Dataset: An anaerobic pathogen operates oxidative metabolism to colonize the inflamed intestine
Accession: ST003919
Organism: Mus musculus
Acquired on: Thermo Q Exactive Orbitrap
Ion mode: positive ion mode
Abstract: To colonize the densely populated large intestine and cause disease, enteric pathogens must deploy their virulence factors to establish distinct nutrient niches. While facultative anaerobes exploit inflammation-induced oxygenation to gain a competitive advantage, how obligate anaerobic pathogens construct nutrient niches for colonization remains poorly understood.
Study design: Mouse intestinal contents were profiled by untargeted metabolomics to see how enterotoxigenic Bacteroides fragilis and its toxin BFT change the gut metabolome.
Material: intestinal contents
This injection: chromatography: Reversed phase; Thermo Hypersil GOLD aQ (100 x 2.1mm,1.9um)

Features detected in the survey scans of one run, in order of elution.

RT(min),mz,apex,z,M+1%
4.20,417.2456,5.3e6,1,17
4.20,362.1557,3.7e6,1,15
4.21,348.1765,4.3e6,1,16
4.22,270.1924,2.0e6,1,12
4.23,333.1844,8.7e5,2,29
4.23,318.1660,3.8e6,1,15
4.23,332.1815,1.2e6,-,-
4.23,290.1710,9.4e5,1,15
4.24,269.1107,1.0e6,1,11
4.25,355.6713,2.1e6,2,36
4.25,710.3354,8.8e5,1,37
4.26,222.0874,1.1e6,1,12
4.26,265.1767,1.4e6,3,35
4.26,229.6580,1.1e6,-,-
4.27,308.1968,1.1e6,1,21
4.27,139.1231,9.8e5,1,9
4.29,325.1394,2.5e6,1,17
4.29,337.1505,1.5e6,1,16
4.29,292.6919,1.1e6,2,27
4.30,407.2653,1.2e6,1,22
4.30,270.1336,2.6e6,1,14
4.30,204.1365,2.2e6,2,25
4.32,425.2030,9.3e5,1,22
4.32,102.0915,8.7e5,1,5
4.35,542.2513,9.6e5,2,52
4.35,348.1765,8.4e5,1,16
4.36,270.1925,4.0e6,1,13
4.38,206.0450,1.4e6,1,11
4.38,304.1768,1.2e6,1,15
4.39,345.2133,1.5e6,1,17
4.40,304.1504,3.5e6,1,13
4.41,247.1290,1.3e6,-,-
4.42,118.0862,2.1e6,-,-
4.44,253.1184,3.7e6,1,14
4.47,229.1549,4.7e6,1,13
4.48,298.0970,7.6e6,1,11
4.49,390.2034,7.4e6,3,64
4.49,584.8017,3.7e6,2,56
4.49,337.1982,1.0e6,1,17
4.50,271.1765,9.2e5,2,26
4.50,307.0958,9.7e5,1,12
4.51,362.1557,8.9e6,1,16
4.52,205.0972,8.4e5,-,-
4.53,280.1292,1.9e6,1,18
4.53,191.0895,3.8e6,-,-
4.53,606.3158,8.4e5,2,63
4.54,218.1394,9.3e5,2,25
4.55,151.0390,1.5e6,1,9
4.55,209.1223,1.1e6,1,12
4.55,191.0895,8.4e6,1,4
4.55,226.0710,2.2e6,1,12
4.55,304.1866,1.4e6,1,17
4.55,396.1401,8.4e5,1,17
4.56,192.0928,1.1e6,1,8
4.57,118.0862,2.2e6,-,-
4.57,412.2057,1.9e6,1,25
4.57,265.6684,1.4e6,2,23
4.57,227.0791,1.0e6,1,12
4.58,409.1869,3.5e6,1,23
4.58,389.2029,1.4e6,1,18
4.58,408.1136,1.1e6,1,19
4.58,146.0601,9.3e5,-,-
4.58,181.0496,8.4e5,1,10
4.59,332.2179,1.4e6,1,13
4.60,540.2302,1.2e6,1,24
4.61,247.1289,1.8e6,1,11
4.62,295.1653,1.4e6,1,15
4.62,456.7429,8.7e6,2,44
4.62,375.1874,4.8e6,1,17
4.63,304.8311,6.3e6,3,41
4.63,85.0846,1.4e6,-,-
4.64,509.2761,3.3e6,1,30
4.64,272.1717,1.4e6,1,13
4.65,361.2081,1.2e6,1,16
4.66,366.1773,8.4e5,1,19
4.66,301.1031,1.5e6,1,15
4.66,283.0925,8.8e5,1,14
4.67,304.1504,4.9e6,1,13
4.67,599.7649,3.0e6,2,57
4.67,424.6985,1.3e6,2,39
4.69,223.1079,5.8e6,1,12
4.69,348.1554,8.4e5,-,-
4.71,415.2244,2.4e6,2,44
4.71,248.0919,1.2e6,1,15
4.73,348.1765,1.0e6,1,14
4.74,368.2160,1.5e6,2,33
4.74,194.1522,1.2e6,2,22
4.75,316.1924,4.1e6,2,25
4.75,631.3775,8.9e5,1,30
4.77,376.1715,1.7e6,1,15
4.77,147.0442,1.0e6,1,10
4.78,437.2396,3.1e6,1,22
4.78,204.1365,9.6e5,2,26
4.78,288.1918,1.4e6,1,16
4.79,417.1980,1.0e6,1,19
4.81,373.7239,8.8e5,2,33
4.81,261.1446,4.9e6,1,12
4.82,384.7161,2.2e6,2,36
4.82,403.1824,1.1e6,1,17
4.82,362.1557,2.9e6,1,16
4.83,389.2030,1.1e6,1,17
4.84,237.1235,2.0e6,1,14
4.84,402.1878,8.6e5,2,37
4.85,338.1346,1.2e6,1,17
4.85,332.1816,9.8e5,1,18
4.86,267.1340,1.1e6,1,14
4.87,229.1549,7.9e6,1,12
4.87,396.2076,1.0e6,2,37
4.89,598.2470,8.3e5,1,28
4.89,160.0970,1.3e6,1,7
4.90,410.1560,1.9e6,1,19
4.91,192.0691,5.4e6,1,8
4.92,281.1134,1.4e6,1,14
4.92,144.0657,1.2e6,-,-
4.92,348.1766,9.7e5,1,18
4.92,479.7879,9.5e5,2,45
4.94,114.0914,2.1e6,1,7
4.96,248.0920,1.0e6,1,14
4.96,382.2086,1.6e6,2,34
4.97,332.1817,2.0e6,1,16
4.98,384.1767,2.2e6,1,19
4.99,295.1655,1.4e6,1,16
5.03,118.0862,2.0e6,-,-
5.03,295.1290,1.6e6,1,16
5.04,396.1767,1.1e6,1,18
5.05,303.0952,1.0e6,1,18
5.05,397.1695,9.1e5,-,-
5.06,375.1875,2.0e6,1,17
5.06,118.0862,2.1e6,-,-
5.09,408.7325,5.1e6,2,38
5.09,816.4575,1.2e6,1,39
5.09,391.2187,9.3e5,1,23
5.10,877.4415,1.3e6,1,46
5.11,376.1715,1.4e6,1,15
5.11,281.1763,8.8e5,3,42
5.11,421.2607,8.7e5,2,42
5.12,453.7377,3.0e6,2,44
5.12,356.7086,1.2e6,2,30
5.13,207.1494,2.0e6,-,-
5.13,267.1578,8.7e5,2,32
5.14,308.5274,6.4e6,3,46
5.14,462.2873,3.5e6,2,44
5.14,229.1185,3.4e6,1,11
5.14,207.1494,3.1e6,1,14
5.14,344.1453,1.4e6,1,19
5.15,336.6712,4.2e6,2,37
5.15,252.5012,1.8e6,3,36
5.15,231.1705,1.1e6,1,13
5.16,672.3353,1.7e6,1,36
5.16,378.2480,4.6e6,2,34
5.16,390.2241,9.3e5,2,31
5.16,375.6855,8.7e5,2,41
5.17,495.2725,1.0e6,2,44
5.17,330.5173,9.2e5,3,41
5.18,403.2552,8.5e5,-,-
5.19,207.1017,1.0e6,-,-
5.20,470.3339,6.1e6,1,24
5.20,520.7542,1.8e6,2,45
5.20,304.1503,1.7e6,1,14
5.20,692.3727,4.1e6,1,35
5.20,332.1816,1.4e6,1,17
5.21,207.1018,1.8e6,1,12
5.21,236.6659,1.9e6,2,24
5.21,472.3245,1.3e6,1,20
5.22,231.1705,1.5e6,-,-
5.23,118.0862,2.0e6,-,-
5.24,305.0770,5.7e6,1,14
5.24,231.1705,4.9e6,1,13
5.27,422.2035,1.3e6,1,20
5.27,453.2095,2.5e6,2,40
5.27,624.2150,1.2e6,1,29
5.27,395.1927,1.2e6,1,18
5.28,435.2402,4.1e6,2,42
5.29,453.2344,4.3e6,1,24
5.30,362.1921,1.4e6,1,16
5.31,396.1403,1.9e6,1,19
5.32,560.3039,9.7e5,2,55
5.35,324.1554,3.5e6,1,17
5.36,281.1133,4.5e6,1,15
5.36,295.1653,1.1e6,1,16
5.36,265.1547,8.9e6,1,15
5.37,358.7186,1.4e6,2,35
5.38,392.2216,9.7e5,2,37
5.40,362.1557,3.1e6,1,17
5.40,503.2460,1.1e6,1,20
5.42,279.1374,8.8e5,1,12
5.44,263.1391,2.4e6,1,14
5.44,147.0442,1.6e6,-,-
5.45,374.1082,9.4e5,1,17
5.45,405.2345,9.1e5,1,19
5.46,248.1031,1.3e6,1,14
5.47,426.2108,1.4e6,2,40
5.48,307.6973,2.3e6,2,30
5.48,614.3873,1.2e6,1,33
5.50,527.7984,9.9e5,2,46
5.52,293.6998,1.5e6,2,28
5.54,315.1186,9.7e5,1,16
5.54,118.0862,1.9e6,-,-
5.55,85.0849,1.1e6,-,-
5.56,351.2188,2.2e6,2,35
5.56,215.6550,1.7e6,2,22
5.56,430.3024,1.1e6,1,20
5.58,505.7852,1.5e6,2,47
5.58,396.1401,1.3e6,1,19
5.58,389.2393,3.0e6,1,21
5.59,265.1547,2.6e6,1,17
5.59,118.0861,2.0e6,-,-
5.63,334.2124,1.0e6,1,18
5.65,208.0605,4.4e6,-,-
5.65,447.2238,9.2e5,1,27
5.66,683.2995,9.2e5,1,28
5.67,536.2934,3.1e6,2,48
5.67,162.0550,4.1e6,-,-
5.67,436.2591,2.1e6,2,38
5.68,439.2551,9.1e5,1,19
5.69,295.1289,7.1e6,1,15
5.69,230.0425,3.9e6,1,10
5.69,118.0862,2.1e6,-,-
5.69,437.0956,1.5e6,1,21
5.69,190.0500,1.1e6,1,13
5.69,418.2316,8.7e5,2,44
5.70,118.0862,2.0e6,-,-
5.72,323.1602,1.7e6,1,19
5.74,336.7056,1.4e6,2,33
5.75,130.1592,2.6e6,1,9
5.81,254.1024,3.0e6,-,-
5.82,118.0862,2.0e6,-,-
5.84,254.1024,4.2e6,1,13
5.84,247.1079,8.9e5,1,14
5.84,310.1472,1.0e6,1,17
5.84,529.3039,1.6e6,2,49
5.86,263.1028,1.7e6,1,14
5.86,245.1861,4.6e6,1,12
5.89,341.6979,2.6e6,2,35
5.89,682.3884,1.0e6,1,35
5.90,446.2339,1.0e6,2,45
5.91,147.0442,1.6e6,1,9
5.91,448.2192,1.4e6,1,24
5.91,428.7482,1.2e6,2,42
5.91,570.3250,4.3e6,1,28
5.91,222.0763,2.3e6,1,13
5.91,592.3069,1.2e6,1,27
5.92,501.7464,3.0e6,2,46
5.94,118.0862,2.0e6,-,-
5.95,316.2232,1.2e6,1,16
5.95,367.2085,8.8e5,3,54
5.98,586.2894,4.5e6,2,59
5.98,433.7222,4.4e6,2,42
5.98,422.7574,9.1e6,2,43
5.98,391.1953,3.5e6,3,60
5.98,282.1741,2.9e6,3,42
5.98,467.2503,1.1e6,1,22
5.98,504.7354,8.5e5,2,48
6.02,295.1654,1.6e6,1,16
6.03,360.2129,2.3e6,1,16
6.03,396.1404,1.1e6,-,-
6.03,215.0817,8.5e5,1,15
6.05,795.4724,1.3e6,1,38
6.07,217.0974,1.6e6,-,-
6.08,118.0862,2.0e6,-,-
6.09,319.2110,3.2e6,2,32
6.09,409.2157,9.7e5,1,23
6.10,404.1931,2.1e6,1,21
6.10,213.1432,8.8e5,3,31
6.12,403.2553,1.4e6,1,17
6.13,263.1426,9.7e5,1,12
6.16,118.0862,2.0e6,-,-
6.16,320.1243,5.2e6,1,18
6.17,516.8015,2.7e6,2,56
6.17,344.8700,2.0e6,3,49
6.20,346.1974,8.5e5,1,15
6.21,565.1766,3.7e6,1,23
6.21,587.1586,2.7e6,1,27
6.22,348.8783,1.2e6,3,61
6.22,522.8139,1.1e6,2,55
6.23,605.7936,8.6e5,2,64
6.23,318.2024,8.8e5,1,15
6.24,433.1343,4.4e6,1,20
6.24,455.1161,2.9e6,1,19
6.24,118.0862,1.9e6,-,-
6.26,261.1447,9.6e5,1,13
6.27,401.7373,2.5e6,2,42
6.27,118.0862,2.0e6,-,-
6.27,265.1548,1.7e6,1,14
6.28,393.1518,1.3e6,1,15
6.30,359.2290,1.3e6,1,19
6.30,322.6901,1.1e6,2,31
6.30,118.0862,1.9e6,-,-
6.34,289.1395,1.5e6,1,15
6.34,371.2192,1.1e6,1,9
6.35,377.1456,1.1e6,1,19
6.35,371.4699,9.3e5,-,-
6.35,494.6232,2.7e6,3,81
6.37,510.2542,3.6e6,2,50
6.37,245.1861,2.2e6,1,13
6.37,457.7563,1.1e6,2,42
6.37,433.1974,1.6e6,2,43
6.38,320.1242,1.2e6,-,-
6.38,350.7339,9.8e5,2,34
6.39,418.7062,1.8e6,2,41
6.40,511.7634,9.9e5,2,47
6.46,493.2812,1.0e6,1,29
6.48,227.1280,1.4e6,1,14
6.50,118.0863,1.9e6,-,-
6.51,318.2025,1.4e6,1,12
6.52,660.3566,1.2e6,1,29
6.52,288.1919,1.1e6,1,15
6.52,506.3090,9.5e5,1,32
6.53,253.6581,1.9e6,2,25
6.54,358.2086,3.2e6,2,29
6.54,715.4099,1.5e6,1,30
6.54,472.2643,1.8e6,2,45
6.54,360.2130,1.4e6,1,17
6.54,372.2187,1.1e6,2,36
6.56,363.7291,1.1e6,2,49
6.60,229.0974,1.7e6,1,15
6.61,245.1862,2.8e6,1,12
6.61,311.6816,1.4e6,2,33
6.61,622.3561,8.8e5,1,30
6.62,426.7344,9.1e6,1,1
6.62,568.3091,7.1e6,3,93
6.62,851.9597,1.8e6,2,86
6.62,427.2357,1.8e6,-,-
6.63,515.3190,2.1e6,1,24
6.63,846.3840,2.1e6,1,38
6.65,252.0867,3.1e6,1,14
6.65,177.0547,1.4e6,-,-
6.65,565.1553,1.4e6,1,28
6.65,378.7072,1.1e6,2,42
6.65,588.7750,2.0e6,2,36
6.65,784.3631,1.8e6,3,121
6.65,311.1213,1.0e6,1,16
6.65,389.2393,2.4e6,1,18
6.66,588.5244,1.8e6,2,73
6.66,776.3616,1.5e6,2,71
6.66,471.7665,1.7e6,2,42
6.66,85.0397,1.1e6,-,-
6.66,85.0955,8.3e5,-,-
6.67,339.1551,1.8e6,1,19
6.67,288.1917,9.1e5,1,17
6.68,581.3407,4.4e6,1,31
6.68,291.1739,3.4e6,2,25
6.68,83.0609,9.0e5,-,-
6.68,302.2074,2.4e6,1,14
6.68,573.7950,1.8e6,2,59
6.68,672.8596,1.0e6,2,60
6.68,247.1081,6.4e6,-,-
6.69,248.1143,1.9e6,1,12
6.71,469.1898,3.3e6,2,42
6.71,449.7476,1.8e6,2,44
6.72,118.0862,2.1e6,-,-
6.72,283.1077,1.5e6,1,18
6.72,365.1741,3.7e6,1,15
6.72,229.0976,2.7e6,1,10
6.72,269.0899,2.4e6,1,11
6.72,387.1560,1.6e6,1,20
6.72,292.1658,1.5e6,-,-
6.72,235.1112,1.1e6,1,9
6.72,515.1909,8.3e6,1,22
6.72,493.2088,8.2e6,1,23
6.73,85.0846,1.0e6,-,-
6.74,492.2026,8.9e5,-,-
6.74,514.1847,9.2e5,-,-
6.75,246.1019,3.0e6,-,-
6.75,387.2602,2.1e6,1,18
6.75,688.4064,1.9e6,1,35
6.75,344.7068,3.9e6,2,34
6.78,419.2501,1.0e6,1,20
6.78,325.1395,9.8e5,1,14
6.80,632.2776,1.1e6,1,27
6.81,234.1490,9.4e5,1,14
6.81,118.0862,1.9e6,-,-
6.82,346.1973,1.1e6,1,16
6.82,83.0609,8.5e5,-,-
6.83,302.1136,8.9e5,1,14
6.83,388.2210,1.2e6,2,40
6.86,652.8056,2.6e6,2,65
6.87,533.2933,3.1e6,1,21
6.87,555.2751,9.1e5,1,25
6.89,118.0862,1.9e6,-,-
6.90,118.0862,2.0e6,-,-
6.91,566.7671,1.5e6,2,53
6.92,265.1434,8.6e6,1,16
6.92,516.8012,1.7e6,2,54
6.92,282.1699,1.3e6,1,15
6.92,285.2047,1.3e6,2,29
6.92,305.1359,1.2e6,1,18
6.92,328.2118,1.1e6,1,17
6.92,85.0846,9.8e5,-,-
6.92,344.8698,2.4e6,3,50
6.92,815.4256,1.2e6,1,35
6.93,328.2230,1.6e6,1,16
6.93,315.1662,9.0e5,1,16
6.94,643.8204,6.0e6,2,65
6.94,565.1554,9.3e6,1,29
6.94,587.1372,1.3e6,1,31
6.94,83.0609,8.4e5,-,-
6.96,279.1340,1.7e6,1,14
7.01,111.1168,1.2e6,1,8
7.03,118.0862,1.9e6,-,-
